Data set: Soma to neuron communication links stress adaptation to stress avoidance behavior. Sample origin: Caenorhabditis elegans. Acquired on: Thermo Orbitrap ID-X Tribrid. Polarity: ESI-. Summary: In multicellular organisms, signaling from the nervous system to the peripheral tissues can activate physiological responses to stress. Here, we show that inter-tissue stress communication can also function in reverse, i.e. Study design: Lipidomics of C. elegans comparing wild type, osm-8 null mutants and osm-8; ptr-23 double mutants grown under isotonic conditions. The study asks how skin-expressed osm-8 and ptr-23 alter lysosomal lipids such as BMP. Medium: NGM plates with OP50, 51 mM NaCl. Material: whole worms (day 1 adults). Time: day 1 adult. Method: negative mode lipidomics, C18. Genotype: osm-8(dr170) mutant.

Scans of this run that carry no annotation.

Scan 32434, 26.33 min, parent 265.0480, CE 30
++++ [>50%]: 121.0296
+++ [20-50%]: 142.3433,96.6399,192.6191,116.1508,127.5790,65.7431,155.3450,171.6450,73.6518

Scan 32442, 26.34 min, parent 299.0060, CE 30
++++ [>50%]: 217.0030,59.0138
++ [5-20%]: 174.9919,87.0087

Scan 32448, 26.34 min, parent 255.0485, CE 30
++++ [>50%]: 173.0456
+++ [20-50%]: 80.0220

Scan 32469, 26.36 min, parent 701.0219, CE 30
++++ [>50%]: 141.0169
+++ [20-50%]: 127.0015,305.0247,223.0209
++ [5-20%]: 100.9339,209.0042,291.0062,551.0083,115.0733,512.3633,136.8295

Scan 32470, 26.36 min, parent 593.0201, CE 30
++++ [>50%]: 141.0167,265.0076
+++ [20-50%]: 183.0052,347.0109
++ [5-20%]: 223.0212,113.0609,100.9336,238.1704,101.0019

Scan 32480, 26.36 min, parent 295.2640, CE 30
++++ [>50%]: 295.2661
+++ [20-50%]: 59.0136,134.0730,85.9020

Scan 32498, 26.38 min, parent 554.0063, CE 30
++++ [>50%]: 143.9914
+++ [20-50%]: 61.9885
++ [5-20%]: 91.8542,89.3535,418.8754

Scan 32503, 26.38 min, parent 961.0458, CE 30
++++ [>50%]: 141.0173
+++ [20-50%]: 412.1945

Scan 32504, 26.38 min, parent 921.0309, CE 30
++++ [>50%]: 347.0114,141.0171
+++ [20-50%]: 265.0089,100.9336,429.0120
++ [5-20%]: 183.0049,266.8065

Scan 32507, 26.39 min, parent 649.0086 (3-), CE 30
++++ [>50%]: 157.0123,158.9752,223.0197,305.0240
+++ [20-50%]: 1711.9567,730.2835,243.6863,440.5215

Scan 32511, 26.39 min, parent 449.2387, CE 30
++++ [>50%]: 203.0330,121.0299,59.0137
+++ [20-50%]: 61.9883,99.0452,193.9396,87.0091,445.9649,58.9684

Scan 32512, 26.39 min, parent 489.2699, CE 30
++++ [>50%]: 158.9762,59.0139,113.2485,421.8875,137.2086,180.4499,55.6540,61.3225

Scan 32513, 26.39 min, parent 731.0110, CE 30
++++ [>50%]: 141.0173
+++ [20-50%]: 100.9339,651.6016,195.8300,250.7355,468.2093

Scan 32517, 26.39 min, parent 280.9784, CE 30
++++ [>50%]: 116.9725,85.8014,120.8229,176.5667,65.4445
+++ [20-50%]: 202.7502,121.2284,202.4812,60.3981,199.5480

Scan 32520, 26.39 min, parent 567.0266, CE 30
++++ [>50%]: 141.0170,157.0121
++ [5-20%]: 100.9339,158.9753,186.1081

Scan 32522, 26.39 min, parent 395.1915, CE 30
++++ [>50%]: 61.7377,54.2741,64.2619,55.2652

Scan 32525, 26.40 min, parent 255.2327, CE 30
++++ [>50%]: 255.2326
+ [<5%]: 173.0459,70.0983,151.0097,214.1123

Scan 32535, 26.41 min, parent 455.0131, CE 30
++++ [>50%]: 127.0014,141.0171,61.9885
+++ [20-50%]: 354.9893

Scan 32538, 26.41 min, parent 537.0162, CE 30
++++ [>50%]: 141.0171,127.0018,61.9883
+++ [20-50%]: 92.0847,56.9571,100.9348,62.9774

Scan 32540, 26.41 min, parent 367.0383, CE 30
++++ [>50%]: 121.0301,361.0158,114.9771,203.0311

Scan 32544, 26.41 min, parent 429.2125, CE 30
++++ [>50%]: 59.0139,141.0180,429.2189
+++ [20-50%]: 224.2405,105.9152,63.0125

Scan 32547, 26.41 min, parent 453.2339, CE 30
++++ [>50%]: 372.3994,89.7128,421.1808,83.0206,108.4774,123.5429

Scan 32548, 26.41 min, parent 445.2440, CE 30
++++ [>50%]: 116.9731,59.0138
+++ [20-50%]: 264.2697,243.2983,67.9895,213.2221,148.9176,200.1882

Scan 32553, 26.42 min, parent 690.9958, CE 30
++++ [>50%]: 141.0171
+++ [20-50%]: 100.9336,265.0092,256.1642,299.9068

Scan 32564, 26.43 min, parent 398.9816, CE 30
++++ [>50%]: 59.0138,234.9775,253.2753
+++ [20-50%]: 384.1407,375.0996

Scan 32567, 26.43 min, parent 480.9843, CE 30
++++ [>50%]: 141.0169,234.9765,61.9884,298.9807

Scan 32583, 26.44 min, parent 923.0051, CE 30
++++ [>50%]: 802.6381,307.0016,555.1907,153.8175

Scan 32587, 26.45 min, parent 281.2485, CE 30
++++ [>50%]: 281.2486
+ [<5%]: 87.0781,56.8994,63.3124,114.4562,80.1699,147.6346

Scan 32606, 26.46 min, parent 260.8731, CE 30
++++ [>50%]: 260.8737
+++ [20-50%]: 59.0138,58.5379
++ [5-20%]: 153.5281,65.8148,155.9586,59.5025

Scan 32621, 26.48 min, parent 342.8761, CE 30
++++ [>50%]: 260.8734
+++ [20-50%]: 59.0138
++ [5-20%]: 188.8539,119.4959
